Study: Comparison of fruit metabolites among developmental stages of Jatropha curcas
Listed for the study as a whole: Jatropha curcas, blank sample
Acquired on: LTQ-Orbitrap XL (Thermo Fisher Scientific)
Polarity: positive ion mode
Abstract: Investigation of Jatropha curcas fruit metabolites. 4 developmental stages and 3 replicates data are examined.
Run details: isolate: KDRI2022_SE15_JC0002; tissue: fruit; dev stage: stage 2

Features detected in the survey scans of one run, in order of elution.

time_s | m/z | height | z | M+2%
880 | 385.113 | 1.7e5 | 1 | -
880 | 382.171 | 1.0e5 | - | -
880 | 184.068 | 7.6e4 | - | -
880 | 420.150 | 6.4e4 | - | -
882 | 674.076 | 2.3e5 | - | -
882 | 673.825 | 2.0e5 | 2 | -
882 | 290.171 | 1.4e5 | 1 | -
882 | 477.219 | 8.2e4 | - | -
883 | 204.027 | 1.6e5 | - | -
883 | 674.577 | 7.3e4 | - | -
883 | 189.076 | 7.1e4 | - | -
885 | 203.139 | 3.5e5 | - | -
885 | 368.145 | 1.7e5 | - | -
885 | 318.166 | 1.6e5 | - | -
885 | 249.126 | 1.0e5 | - | -
885 | 113.060 | 7.5e4 | - | -
887 | 159.065 | 2.4e5 | - | -
887 | 295.129 | 2.0e5 | - | -
887 | 310.149 | 1.4e5 | - | -
887 | 376.171 | 1.2e5 | - | -
887 | 226.165 | 9.8e4 | - | -
887 | 233.078 | 8.7e4 | - | -
887 | 360.212 | 7.8e4 | - | -
887 | 304.186 | 6.8e4 | - | -
889 | 217.104 | 2.7e5 | - | -
889 | 212.149 | 2.4e5 | - | -
889 | 303.166 | 1.2e5 | - | -
891 | 243.170 | 2.4e5 | - | -
891 | 333.176 | 1.2e5 | - | -
891 | 348.176 | 8.4e4 | - | -
893 | 475.239 | 2.4e5 | 1 | -
893 | 233.149 | 1.5e5 | - | -
893 | 283.050 | 7.2e4 | - | -
893 | 507.183 | 6.2e4 | - | -
895 | 274.176 | 1.7e5 | - | -
895 | 189.123 | 1.0e5 | - | -
895 | 288.191 | 8.7e4 | - | -
897 | 334.845 | 2.6e5 | 3 | -
897 | 138.055 | 2.1e5 | - | -
897 | 384.115 | 1.5e5 | - | -
